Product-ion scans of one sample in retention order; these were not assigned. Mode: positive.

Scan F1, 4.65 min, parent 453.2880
data <- data.frame(Mz = c(89.058, 103.076, 117.092, 147.103, 161.118, 163.028, 177.113, 205.138, 225.110, 230.086, 240.231, 245.141, 268.159, 270.189, 289.680, 293.222, 450.997, 451.267),
  RelativeIntensity = c(128, 999, 327, 634, 311, 130, 259, 128, 125, 122, 130, 153, 153, 121, 122, 138, 137, 200))

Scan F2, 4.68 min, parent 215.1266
data <- data.frame(Mz = c(105.055, 105.079, 106.863, 124.893, 140.034, 174.970, 183.033, 193.080, 206.991),
  RelativeIntensity = c(999, 114, 53, 29, 40, 153, 70, 153, 95))

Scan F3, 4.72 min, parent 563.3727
data <- data.frame(Mz = c(89.061, 103.074, 117.092, 133.090, 177.108, 213.084, 224.129, 238.960, 259.127, 312.684, 386.714, 507.330, 508.301, 530.523, 537.359, 544.357, 561.348, 563.375),
  RelativeIntensity = c(26, 39, 29, 33, 44, 28, 26, 26, 31, 32, 28, 32, 30, 31, 28, 26, 47, 999))

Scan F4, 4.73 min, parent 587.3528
data <- data.frame(Mz = c(124.079, 136.078, 147.100, 161.120, 177.116, 191.126, 238.108, 329.198, 332.909, 356.695, 379.135, 388.808, 394.024, 429.234, 584.369, 584.873, 584.952, 587.353),
  RelativeIntensity = c(78, 79, 151, 180, 81, 201, 90, 78, 71, 73, 82, 71, 82, 83, 91, 243, 133, 999))

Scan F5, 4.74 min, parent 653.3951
data <- data.frame(Mz = c(103.073, 131.106, 133.086, 134.091, 135.104, 147.098, 163.070, 177.107, 191.124, 221.135, 389.843, 415.257, 529.803, 594.215, 650.389, 650.904, 651.405, 653.388),
  RelativeIntensity = c(179, 70, 323, 58, 59, 200, 70, 100, 61, 62, 62, 64, 79, 60, 102, 365, 175, 999))

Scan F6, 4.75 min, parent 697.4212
data <- data.frame(Mz = c(103.080, 117.079, 133.091, 147.101, 176.102, 177.111, 221.133, 243.129, 257.085, 264.173, 295.105, 382.884, 492.714, 629.663, 660.728, 694.936, 695.446, 697.416),
  RelativeIntensity = c(92, 55, 108, 82, 64, 84, 69, 69, 58, 60, 61, 62, 66, 68, 63, 70, 275, 999))

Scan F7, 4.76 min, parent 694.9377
data <- data.frame(Mz = c(87.078, 89.062, 103.074, 117.093, 133.087, 147.101, 149.131, 191.141, 292.875, 367.255, 400.205, 434.768, 437.276, 460.131, 509.273, 530.612, 589.277, 636.938),
  RelativeIntensity = c(224, 282, 270, 238, 258, 999, 260, 210, 200, 202, 290, 220, 204, 208, 208, 224, 216, 222))

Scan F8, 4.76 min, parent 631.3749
data <- data.frame(Mz = c(89.059, 117.094, 175.144, 177.086, 177.109, 191.119, 212.901, 240.121, 347.214, 489.812, 493.990, 528.473, 549.184, 576.497, 609.854, 628.897, 629.377, 631.380),
  RelativeIntensity = c(360, 580, 300, 296, 263, 300, 290, 348, 287, 516, 342, 394, 275, 302, 397, 403, 470, 999))

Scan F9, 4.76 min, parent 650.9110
data <- data.frame(Mz = c(89.059, 103.088, 117.094, 131.104, 177.114, 219.155, 271.131, 299.011, 348.217, 422.819, 485.996, 524.110, 529.311, 592.722, 648.452, 649.368, 649.408, 650.911),
  RelativeIntensity = c(341, 345, 571, 651, 515, 320, 359, 359, 331, 686, 372, 456, 668, 397, 449, 536, 400, 999))

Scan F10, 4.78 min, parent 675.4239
data <- data.frame(Mz = c(87.042, 103.076, 133.090, 171.141, 219.058, 345.061, 386.897, 403.837, 446.770, 477.218, 486.101, 489.156, 549.670, 602.578, 619.827, 646.510, 673.347, 673.913),
  RelativeIntensity = c(450, 577, 999, 404, 472, 463, 586, 590, 654, 400, 422, 381, 440, 427, 463, 467, 500, 450))

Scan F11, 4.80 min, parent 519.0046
data <- data.frame(Mz = c(89.055, 103.076, 127.080, 153.088, 199.100, 231.136, 277.990, 402.484, 413.178, 427.235, 478.261, 498.490, 507.498, 511.012, 516.486, 516.627, 517.274, 517.310),
  RelativeIntensity = c(235, 209, 301, 212, 232, 293, 224, 291, 316, 255, 232, 326, 999, 293, 229, 255, 354, 630))

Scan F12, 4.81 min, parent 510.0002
data <- data.frame(Mz = c(89.058, 103.075, 109.108, 137.137, 233.115, 238.959, 247.132, 248.868, 292.163, 304.833, 378.116, 394.188, 467.832, 472.532, 498.496, 499.501, 507.341, 507.500),
  RelativeIntensity = c(510, 540, 354, 251, 246, 327, 338, 335, 257, 243, 267, 240, 292, 278, 637, 367, 364, 999))

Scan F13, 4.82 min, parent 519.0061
data <- data.frame(Mz = c(87.049, 147.100, 179.042, 179.149, 281.929, 307.124, 329.879, 419.235, 431.414, 498.150, 498.490, 507.501, 509.002, 509.989, 510.202, 516.489, 517.270, 517.317),
  RelativeIntensity = c(347, 369, 278, 366, 276, 278, 276, 352, 273, 248, 470, 999, 445, 300, 306, 311, 431, 420))

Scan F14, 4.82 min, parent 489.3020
data <- data.frame(Mz = c(103.077, 175.052, 181.064, 243.145, 251.175, 255.112, 266.883, 276.138, 291.185, 302.876, 314.836, 318.872, 321.017, 337.124, 349.200, 417.262, 487.263, 489.302),
  RelativeIntensity = c(90, 103, 74, 77, 77, 85, 69, 76, 100, 77, 69, 75, 85, 180, 87, 79, 178, 999))

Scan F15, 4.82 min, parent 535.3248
data <- data.frame(Mz = c(103.075, 133.088, 151.989, 177.117, 179.131, 210.886, 245.138, 257.089, 257.126, 296.831, 326.905, 381.155, 412.311, 433.245, 497.002, 506.064, 533.320, 535.326),
  RelativeIntensity = c(444, 426, 377, 426, 417, 395, 377, 413, 369, 440, 573, 826, 382, 377, 471, 413, 875, 999))

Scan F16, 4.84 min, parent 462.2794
data <- data.frame(Mz = c(87.045, 117.091, 142.090, 191.130, 245.166, 253.154, 262.151, 279.170, 294.235, 323.076, 329.376, 351.366, 419.257, 437.779, 446.849, 459.776, 460.258, 462.277),
  RelativeIntensity = c(179, 616, 164, 173, 180, 180, 173, 188, 216, 179, 192, 244, 173, 238, 231, 365, 220, 999))

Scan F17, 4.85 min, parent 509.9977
data <- data.frame(Mz = c(119.087, 153.090, 201.046, 231.083, 235.081, 294.232, 295.168, 340.922, 354.118, 372.870, 374.904, 429.692, 432.935, 469.185, 469.765, 498.501, 506.808, 507.303),
  RelativeIntensity = c(188, 228, 177, 205, 147, 205, 147, 154, 244, 137, 195, 165, 175, 179, 149, 221, 999, 529))

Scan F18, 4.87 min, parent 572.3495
data <- data.frame(Mz = c(103.078, 117.092, 129.092, 133.085, 147.100, 175.130, 177.114, 191.124, 193.126, 359.200, 377.157, 391.205, 420.447, 555.036, 569.340, 569.859, 570.378, 572.343),
  RelativeIntensity = c(68, 100, 43, 65, 110, 42, 74, 34, 30, 40, 35, 33, 30, 39, 75, 184, 38, 999))

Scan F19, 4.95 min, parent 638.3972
data <- data.frame(Mz = c(103.076, 131.120, 141.086, 209.129, 219.125, 261.767, 275.143, 312.953, 338.360, 464.294, 469.329, 486.301, 533.033, 565.345, 607.694, 635.382, 635.399, 636.887),
  RelativeIntensity = c(851, 606, 580, 632, 754, 948, 754, 780, 703, 593, 703, 625, 593, 632, 722, 754, 999, 651))

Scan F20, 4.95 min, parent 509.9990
data <- data.frame(Mz = c(103.074, 111.076, 133.087, 137.094, 155.099, 171.011, 177.111, 209.134, 224.896, 260.923, 449.789, 498.498, 498.986, 506.809, 507.299, 507.497, 508.005, 508.291),
  RelativeIntensity = c(258, 305, 276, 294, 242, 238, 534, 402, 281, 260, 292, 999, 278, 330, 270, 826, 391, 411))

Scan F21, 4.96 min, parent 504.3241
data <- data.frame(Mz = c(89.060, 95.014, 117.090, 162.107, 163.095, 169.121, 225.153, 228.142, 265.146, 277.872, 296.885, 314.849, 330.375, 337.138, 387.202, 439.516, 452.783, 498.491),
  RelativeIntensity = c(530, 549, 445, 535, 539, 521, 441, 535, 431, 675, 417, 422, 427, 750, 511, 455, 549, 999))

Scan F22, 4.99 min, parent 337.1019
data <- data.frame(Mz = c(93.068, 155.104, 213.041, 221.077, 223.142, 225.893, 227.064, 235.084, 252.073, 264.083, 275.153, 320.983, 321.198, 328.155, 333.895, 335.111, 335.212, 337.101),
  RelativeIntensity = c(236, 169, 142, 207, 180, 263, 160, 223, 144, 158, 166, 178, 151, 171, 241, 166, 333, 999))

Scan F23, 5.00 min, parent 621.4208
data <- data.frame(Mz = c(94.078, 103.078, 124.078, 147.100, 175.093, 177.109, 359.875, 367.720, 393.232, 464.218, 473.235, 509.922, 517.289, 536.836, 573.300, 575.362, 619.373, 621.420),
  RelativeIntensity = c(28, 35, 30, 29, 40, 83, 38, 32, 31, 33, 29, 36, 30, 36, 30, 32, 92, 999))

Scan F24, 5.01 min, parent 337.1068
data <- data.frame(Mz = c(108.076, 125.097, 189.123, 199.051, 225.143, 229.074, 231.069, 243.024, 250.115, 253.192, 263.079, 270.998, 281.078, 313.003, 317.396, 327.142, 335.191, 337.108),
  RelativeIntensity = c(127, 141, 121, 131, 106, 127, 121, 119, 100, 106, 126, 131, 127, 149, 151, 143, 160, 999))

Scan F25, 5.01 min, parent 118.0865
data <- data.frame(Mz = c(118.033, 118.087),
  RelativeIntensity = c(214, 999))

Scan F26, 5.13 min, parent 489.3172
data <- data.frame(Mz = c(89.061, 103.074, 117.092, 133.093, 147.113, 177.114, 178.133, 191.127, 226.117, 254.256, 265.177, 330.739, 341.228, 406.220, 445.481, 469.254, 487.287, 489.313),
  RelativeIntensity = c(498, 999, 918, 308, 374, 945, 317, 719, 326, 453, 293, 338, 311, 432, 320, 305, 420, 634))

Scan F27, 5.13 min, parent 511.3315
data <- data.frame(Mz = c(89.058, 117.089, 131.108, 133.086, 147.102, 168.116, 191.129, 249.180, 269.220, 296.191, 303.704, 304.689, 367.831, 492.112, 498.489, 499.005, 499.513, 507.497),
  RelativeIntensity = c(295, 524, 340, 467, 404, 290, 547, 272, 295, 404, 302, 320, 334, 272, 999, 295, 292, 929))

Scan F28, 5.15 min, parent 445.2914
data <- data.frame(Mz = c(103.076, 147.103, 175.133, 177.102, 181.054, 191.125, 231.134, 233.129, 275.122, 300.237, 330.198, 342.823, 342.863, 357.866, 373.766, 376.879, 425.236, 429.844),
  RelativeIntensity = c(999, 519, 430, 312, 293, 299, 372, 331, 325, 363, 229, 229, 261, 315, 299, 286, 251, 261))

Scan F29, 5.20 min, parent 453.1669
data <- data.frame(Mz = c(101.059, 103.076, 107.069, 107.083, 118.093, 147.102, 196.076, 221.120, 304.825, 306.156, 309.878, 335.144, 342.876, 386.361, 400.223, 411.211, 437.194, 453.169),
  RelativeIntensity = c(93, 99, 112, 86, 93, 103, 92, 88, 98, 112, 130, 93, 91, 92, 87, 133, 151, 999))

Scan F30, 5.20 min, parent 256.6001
data <- data.frame(Mz = c(103.073, 107.084, 135.080, 136.083, 140.982, 156.044, 171.190, 177.001, 181.150, 185.012, 214.074, 228.923, 236.091, 236.231, 237.101, 237.918, 245.093, 254.097),
  RelativeIntensity = c(220, 268, 999, 240, 238, 441, 235, 210, 180, 228, 258, 263, 245, 270, 243, 183, 866, 994))

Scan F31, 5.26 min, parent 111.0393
data <- data.frame(Mz = c(79.017, 87.004, 97.028, 99.012, 100.036),
  RelativeIntensity = c(807, 832, 999, 782, 633))

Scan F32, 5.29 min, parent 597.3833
data <- data.frame(Mz = c(103.076, 117.091, 121.087, 131.105, 133.091, 147.105, 161.116, 177.110, 191.130, 205.144, 221.140, 231.154, 285.166, 337.229, 493.295, 502.172, 594.323, 595.332),
  RelativeIntensity = c(999, 672, 168, 232, 260, 246, 170, 313, 284, 457, 181, 221, 205, 160, 162, 162, 191, 245))

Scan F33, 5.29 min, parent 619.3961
data <- data.frame(Mz = c(103.075, 104.078, 117.091, 133.088, 147.099, 221.146, 239.796, 294.831, 311.216, 407.226, 431.257, 462.838, 523.789, 540.030, 563.338, 586.871, 617.247, 617.335),
  RelativeIntensity = c(959, 209, 999, 447, 379, 124, 127, 134, 180, 169, 148, 122, 135, 162, 282, 170, 189, 373))

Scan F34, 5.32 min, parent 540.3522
data <- data.frame(Mz = c(89.057, 103.076, 104.080, 131.109, 147.105, 157.118, 161.117, 187.113, 249.170, 404.496, 461.266, 463.279, 498.493, 504.478, 507.506, 509.993, 516.514, 519.025),
  RelativeIntensity = c(377, 701, 334, 629, 409, 285, 999, 281, 539, 334, 305, 327, 467, 283, 547, 315, 716, 440))

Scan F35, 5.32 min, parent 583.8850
data <- data.frame(Mz = c(101.065, 103.076, 117.092, 133.082, 134.091, 160.031, 177.111, 191.134, 205.141, 255.152, 260.156, 292.903, 317.216, 411.251, 537.755, 581.356, 581.919, 583.888),
  RelativeIntensity = c(283, 999, 873, 507, 316, 255, 687, 255, 252, 309, 281, 269, 276, 319, 255, 440, 331, 676))

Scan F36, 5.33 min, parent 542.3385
data <- data.frame(Mz = c(94.068, 101.058, 103.074, 117.091, 131.107, 133.097, 147.102, 165.109, 193.145, 231.144, 264.879, 321.841, 377.877, 386.472, 525.078, 539.834, 540.347, 542.335),
  RelativeIntensity = c(57, 62, 141, 181, 110, 69, 65, 72, 56, 50, 47, 63, 46, 46, 47, 46, 74, 999))

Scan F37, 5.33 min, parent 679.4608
data <- data.frame(Mz = c(118.093, 123.118, 139.074, 259.155, 363.335, 465.108, 468.835, 475.248, 482.288, 489.250, 497.310, 510.319, 519.330, 550.006, 647.435, 663.999, 677.427, 679.462),
  RelativeIntensity = c(24, 22, 24, 35, 37, 23, 24, 32, 22, 32, 35, 26, 23, 25, 26, 32, 28, 999))

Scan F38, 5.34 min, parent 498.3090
data <- data.frame(Mz = c(97.051, 103.076, 117.090, 131.070, 147.103, 161.115, 177.110, 213.105, 223.163, 231.156, 254.159, 285.171, 312.890, 338.322, 348.780, 495.828, 496.041, 498.309),
  RelativeIntensity = c(40, 78, 86, 43, 84, 92, 42, 51, 92, 49, 43, 60, 63, 58, 41, 117, 41, 999))

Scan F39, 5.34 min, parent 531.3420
data <- data.frame(Mz = c(117.092, 133.090, 147.101, 177.111, 195.013, 205.147, 254.907, 271.921, 293.180, 394.200, 407.210, 431.213, 459.761, 475.288, 488.428, 507.506, 529.290, 529.789),
  RelativeIntensity = c(961, 812, 415, 542, 368, 390, 339, 355, 438, 349, 400, 349, 361, 507, 517, 723, 999, 986))

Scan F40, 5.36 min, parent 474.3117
data <- data.frame(Mz = c(103.075, 117.090, 132.124, 147.103, 149.055, 159.086, 161.113, 229.157, 349.210, 360.863, 381.249, 386.304, 391.237, 446.058, 449.260, 453.255, 454.144, 472.520),
  RelativeIntensity = c(403, 999, 328, 510, 350, 357, 507, 321, 393, 382, 503, 393, 393, 368, 311, 482, 325, 382))

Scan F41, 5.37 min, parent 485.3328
data <- data.frame(Mz = c(89.061, 100.084, 103.077, 117.095, 131.107, 133.085, 139.076, 177.089, 177.113, 202.111, 205.081, 231.141, 323.823, 339.167, 376.883, 396.825, 417.234, 454.287),
  RelativeIntensity = c(569, 518, 740, 587, 661, 721, 532, 444, 999, 453, 458, 481, 615, 689, 545, 513, 555, 545))

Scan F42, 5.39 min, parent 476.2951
data <- data.frame(Mz = c(89.058, 103.076, 117.091, 147.120, 148.103, 190.052, 191.132, 219.157, 275.155, 293.250, 299.188, 305.123, 329.190, 360.931, 361.907, 440.244, 455.267, 476.295),
  RelativeIntensity = c(184, 462, 539, 196, 212, 182, 335, 170, 270, 222, 212, 222, 242, 145, 182, 166, 145, 999))

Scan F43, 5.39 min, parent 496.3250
data <- data.frame(Mz = c(89.060, 103.077, 117.092, 118.094, 126.100, 131.111, 133.086, 147.099, 165.102, 191.133, 201.126, 235.154, 337.104, 409.958, 419.262, 447.271, 493.073, 493.358),
  RelativeIntensity = c(653, 999, 696, 358, 397, 374, 877, 684, 433, 551, 535, 578, 507, 488, 413, 381, 480, 366))

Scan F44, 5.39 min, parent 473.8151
data <- data.frame(Mz = c(89.058, 103.076, 117.090, 118.092, 127.072, 130.095, 132.111, 145.081, 161.116, 177.113, 192.148, 209.131, 264.097, 265.152, 367.193, 387.236, 444.252, 458.766),
  RelativeIntensity = c(983, 751, 999, 500, 487, 491, 500, 559, 466, 789, 562, 874, 508, 479, 453, 475, 458, 445))

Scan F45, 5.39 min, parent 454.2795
data <- data.frame(Mz = c(89.061, 129.093, 131.103, 133.086, 147.103, 149.056, 161.113, 213.112, 229.141, 263.131, 340.157, 379.170, 383.819, 436.334, 443.201, 451.779, 452.275, 452.776),
  RelativeIntensity = c(706, 627, 471, 481, 648, 842, 816, 999, 539, 622, 596, 481, 554, 491, 502, 502, 491, 523))

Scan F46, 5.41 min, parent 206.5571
data <- data.frame(Mz = c(81.030, 105.034, 105.058, 106.034, 147.981, 148.987, 160.996, 164.095, 165.110, 179.002, 182.996, 184.003, 195.056, 195.167, 197.012, 197.147, 199.011, 204.058),
  RelativeIntensity = c(49, 999, 42, 24, 27, 28, 52, 49, 54, 171, 40, 41, 134, 43, 185, 47, 60, 103))

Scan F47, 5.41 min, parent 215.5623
data <- data.frame(Mz = c(105.034, 105.046, 180.002, 186.128, 192.980, 195.045, 197.008, 204.052),
  RelativeIntensity = c(999, 857, 379, 287, 100, 364, 570, 808))

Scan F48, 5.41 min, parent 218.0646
data <- data.frame(Mz = c(84.961, 105.035, 106.038, 160.992, 179.002, 186.043, 195.052, 197.012, 201.087, 202.015, 204.054, 215.023, 216.021),
  RelativeIntensity = c(46, 999, 156, 228, 276, 55, 293, 552, 71, 61, 391, 823, 65))

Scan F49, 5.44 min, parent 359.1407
data <- data.frame(Mz = c(154.931, 172.941, 190.953, 208.956, 230.184, 249.233, 255.231, 273.040, 299.883, 323.115, 323.358, 338.895, 341.132, 342.130, 343.130, 346.158, 351.219, 359.142),
  RelativeIntensity = c(202, 101, 132, 51, 53, 56, 76, 72, 74, 141, 55, 53, 720, 185, 50, 66, 55, 999))

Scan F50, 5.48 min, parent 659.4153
data <- data.frame(Mz = c(121.106, 131.123, 133.088, 147.105, 177.113, 305.933, 392.285, 454.277, 461.454, 463.286, 569.279, 628.218, 628.748, 656.407, 656.944, 657.401, 657.436, 659.407),
  RelativeIntensity = c(81, 52, 112, 88, 128, 54, 53, 53, 54, 71, 52, 78, 65, 64, 123, 132, 130, 999))

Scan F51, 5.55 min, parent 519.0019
data <- data.frame(Mz = c(89.059, 96.090, 103.073, 117.094, 134.086, 177.114, 233.195, 275.174, 395.999, 441.826, 481.162, 491.497, 498.490, 507.503, 507.994, 516.302, 516.507, 517.309),
  RelativeIntensity = c(335, 289, 502, 340, 284, 252, 353, 309, 260, 323, 343, 257, 313, 999, 250, 260, 468, 710))

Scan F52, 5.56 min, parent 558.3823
data <- data.frame(Mz = c(81.070, 87.082, 103.075, 117.092, 133.087, 147.102, 153.103, 161.119, 175.136, 177.111, 185.080, 191.128, 267.183, 309.205, 411.788, 555.333, 556.010, 556.330),
  RelativeIntensity = c(318, 270, 838, 999, 412, 614, 363, 481, 462, 378, 318, 551, 368, 277, 301, 296, 287, 559))

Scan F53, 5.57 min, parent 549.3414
data <- data.frame(Mz = c(103.077, 104.077, 131.087, 131.105, 133.089, 161.118, 191.128, 216.133, 244.246, 321.240, 519.494, 525.655, 533.357, 546.318, 546.865, 547.326, 547.350, 549.342),
  RelativeIntensity = c(154, 80, 74, 144, 78, 74, 135, 73, 94, 72, 80, 74, 76, 83, 96, 112, 133, 999))

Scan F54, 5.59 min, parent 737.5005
data <- data.frame(Mz = c(87.082, 102.096, 121.106, 327.281, 332.865, 441.252, 473.789, 513.235, 576.277, 688.879, 733.461, 733.963, 734.313, 734.432, 734.965, 735.441, 735.504, 737.500),
  RelativeIntensity = c(40, 43, 37, 38, 37, 34, 41, 44, 44, 39, 51, 38, 39, 39, 48, 35, 43, 999))

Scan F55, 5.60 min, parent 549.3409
data <- data.frame(Mz = c(117.089, 133.088, 147.100, 191.126, 194.118, 362.186, 363.217, 389.198, 470.295, 482.691, 499.989, 527.019, 546.334, 546.814, 546.856, 546.912, 547.345, 549.339),
  RelativeIntensity = c(161, 201, 173, 114, 145, 123, 127, 110, 124, 114, 103, 119, 358, 103, 101, 136, 232, 999))

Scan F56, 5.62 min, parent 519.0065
data <- data.frame(Mz = c(103.076, 133.086, 147.101, 184.072, 313.036, 349.154, 367.178, 393.915, 395.468, 416.756, 490.819, 498.486, 507.492, 515.976, 516.629, 516.965, 517.195, 517.324),
  RelativeIntensity = c(389, 370, 767, 999, 370, 404, 367, 404, 382, 453, 558, 610, 864, 419, 670, 385, 374, 591))

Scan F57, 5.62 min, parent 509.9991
data <- data.frame(Mz = c(103.075, 109.066, 117.097, 144.077, 315.191, 335.856, 366.178, 375.998, 432.226, 432.475, 453.952, 454.267, 479.282, 498.484, 507.489, 507.580, 507.986, 508.333),
  RelativeIntensity = c(785, 298, 262, 287, 301, 259, 391, 287, 312, 276, 355, 256, 332, 352, 999, 357, 293, 318))

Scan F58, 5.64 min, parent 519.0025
data <- data.frame(Mz = c(199.093, 235.073, 237.168, 277.061, 335.220, 354.145, 404.485, 459.080, 481.572, 494.410, 498.490, 500.703, 501.542, 501.946, 507.498, 509.019, 512.821, 517.322),
  RelativeIntensity = c(287, 287, 340, 340, 265, 307, 417, 324, 262, 349, 388, 326, 265, 265, 999, 270, 360, 442))

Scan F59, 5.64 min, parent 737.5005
data <- data.frame(Mz = c(119.087, 133.087, 175.120, 189.124, 198.178, 221.145, 231.061, 283.190, 311.172, 374.198, 375.159, 407.298, 564.293, 566.293, 595.275, 673.338, 734.945, 737.503),
  RelativeIntensity = c(40, 59, 39, 43, 36, 55, 34, 36, 45, 48, 34, 41, 35, 48, 34, 31, 38, 999))

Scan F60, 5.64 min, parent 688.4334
data <- data.frame(Mz = c(89.060, 103.075, 107.069, 117.089, 133.094, 147.099, 180.128, 219.159, 241.138, 337.103, 363.294, 507.833, 626.297, 669.384, 685.408, 685.945, 686.443, 688.424),
  RelativeIntensity = c(68, 141, 67, 173, 99, 95, 68, 73, 70, 79, 71, 72, 68, 110, 114, 101, 161, 999))

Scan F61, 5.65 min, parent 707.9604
data <- data.frame(Mz = c(103.075, 113.069, 147.105, 171.101, 289.178, 293.198, 299.110, 325.209, 387.233, 433.253, 457.315, 476.330, 547.841, 613.157, 643.049, 699.098, 705.383, 707.970),
  RelativeIntensity = c(999, 290, 331, 307, 341, 321, 327, 351, 300, 419, 361, 317, 371, 364, 334, 300, 358, 469))

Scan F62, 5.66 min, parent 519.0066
data <- data.frame(Mz = c(184.069, 283.051, 304.143, 322.046, 325.945, 331.294, 428.189, 435.820, 442.507, 448.168, 451.494, 498.481, 507.501, 508.007, 515.622, 516.251, 517.306, 517.388),
  RelativeIntensity = c(835, 369, 339, 350, 403, 481, 384, 380, 425, 343, 384, 649, 999, 354, 403, 388, 585, 559))

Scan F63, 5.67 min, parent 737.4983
data <- data.frame(Mz = c(162.055, 206.118, 217.117, 253.071, 255.171, 315.111, 349.193, 372.848, 506.147, 525.785, 533.317, 544.618, 616.068, 616.275, 688.900, 714.894, 735.441, 737.499),
  RelativeIntensity = c(73, 74, 77, 101, 86, 74, 119, 70, 72, 84, 73, 79, 79, 89, 77, 81, 96, 999))

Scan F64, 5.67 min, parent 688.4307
data <- data.frame(Mz = c(89.061, 103.074, 113.061, 131.107, 133.067, 191.159, 222.086, 227.128, 251.077, 444.777, 516.267, 516.790, 590.183, 611.848, 685.277, 685.948, 686.438, 688.423),
  RelativeIntensity = c(141, 180, 131, 168, 118, 135, 107, 138, 123, 105, 104, 107, 128, 105, 121, 310, 188, 999))

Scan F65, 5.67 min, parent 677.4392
data <- data.frame(Mz = c(103.076, 115.071, 117.091, 118.093, 122.090, 161.119, 175.137, 240.978, 249.170, 254.161, 355.212, 386.349, 453.390, 525.824, 640.396, 668.330, 674.398, 675.385),
  RelativeIntensity = c(944, 387, 999, 423, 387, 656, 430, 434, 572, 427, 401, 430, 401, 372, 408, 427, 368, 525))

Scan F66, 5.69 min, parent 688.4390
data <- data.frame(Mz = c(157.151, 164.094, 239.122, 325.105, 349.224, 380.852, 403.782, 413.239, 451.683, 496.991, 501.259, 502.705, 504.817, 567.773, 582.800, 597.395, 622.896, 688.435),
  RelativeIntensity = c(136, 203, 141, 168, 174, 179, 154, 133, 185, 179, 135, 144, 203, 143, 149, 152, 132, 999))

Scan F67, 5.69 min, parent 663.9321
data <- data.frame(Mz = c(89.060, 103.082, 133.970, 177.109, 195.107, 205.142, 286.147, 325.232, 326.692, 387.233, 448.192, 451.334, 463.196, 465.735, 476.274, 494.452, 573.204, 663.939),
  RelativeIntensity = c(624, 755, 580, 643, 673, 555, 658, 555, 526, 594, 624, 648, 546, 526, 619, 536, 580, 999))

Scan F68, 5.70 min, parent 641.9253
data <- data.frame(Mz = c(101.059, 118.096, 131.073, 133.089, 161.117, 177.111, 240.155, 267.168, 277.189, 304.185, 435.254, 453.250, 504.493, 508.321, 534.723, 580.252, 639.383, 641.922),
  RelativeIntensity = c(393, 408, 477, 442, 500, 587, 484, 469, 393, 465, 454, 572, 496, 439, 427, 397, 675, 999))

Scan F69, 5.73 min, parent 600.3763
data <- data.frame(Mz = c(103.074, 133.085, 161.120, 173.130, 191.130, 209.123, 241.093, 245.988, 263.194, 289.184, 393.247, 416.396, 430.181, 453.277, 560.768, 597.877, 598.400, 600.370),
  RelativeIntensity = c(245, 175, 88, 88, 97, 75, 76, 91, 77, 78, 80, 85, 84, 77, 83, 109, 117, 999))

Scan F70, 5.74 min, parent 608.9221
data <- data.frame(Mz = c(103.077, 107.086, 117.092, 131.106, 133.088, 153.093, 161.119, 178.112, 191.128, 220.100, 275.124, 338.230, 411.868, 528.853, 535.344, 589.012, 593.654, 607.346),
  RelativeIntensity = c(370, 480, 999, 360, 633, 376, 776, 330, 496, 476, 653, 383, 423, 323, 350, 356, 346, 583))

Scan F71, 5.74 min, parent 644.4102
data <- data.frame(Mz = c(101.064, 117.091, 146.006, 162.100, 199.116, 228.132, 229.213, 249.160, 275.082, 277.131, 342.855, 367.797, 428.397, 459.326, 522.281, 627.090, 641.917, 642.446),
  RelativeIntensity = c(986, 999, 858, 576, 858, 653, 723, 672, 563, 698, 570, 563, 660, 717, 749, 576, 800, 788))

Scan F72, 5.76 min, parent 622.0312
data <- data.frame(Mz = c(103.075, 117.087, 133.086, 180.107, 254.172, 273.115, 349.167, 428.850, 449.283, 459.824, 475.232, 540.050, 547.309, 566.082, 619.353, 619.914, 620.437, 622.029),
  RelativeIntensity = c(201, 110, 300, 138, 129, 113, 127, 110, 128, 146, 113, 158, 110, 111, 111, 109, 119, 999))

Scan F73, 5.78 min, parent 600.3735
data <- data.frame(Mz = c(125.092, 131.105, 133.084, 147.102, 217.037, 291.195, 365.330, 371.200, 385.232, 406.169, 444.760, 463.288, 476.463, 560.928, 563.402, 591.557, 598.353, 600.367),
  RelativeIntensity = c(153, 213, 289, 229, 148, 180, 148, 145, 143, 182, 153, 154, 135, 159, 143, 198, 169, 999))

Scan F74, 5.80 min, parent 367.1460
data <- data.frame(Mz = c(241.146, 243.163, 257.150, 259.158, 261.175, 269.180, 280.927, 286.109, 287.189, 288.189, 305.197, 307.160, 334.882, 335.228, 338.885, 356.415, 365.134, 367.145),
  RelativeIntensity = c(465, 612, 166, 192, 200, 342, 161, 157, 942, 342, 356, 157, 204, 155, 181, 147, 287, 999))

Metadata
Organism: Homo sapiens
Acquired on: maXis
Preparation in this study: Skin swabbed with moist swab (50% ethanol), extracted in ethanol-water 1:1, internal standards sulfadimethoxine and sulfachloropyridazine; reverse phase C18, ESI positive, maXis QTOF.
Run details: clinical group: healthy; material: facial skin swab; extract: ethanol-water 1:1; method: C18 reverse phase, ESI positive, maXis
Study: Shiseido skin samples
Accession: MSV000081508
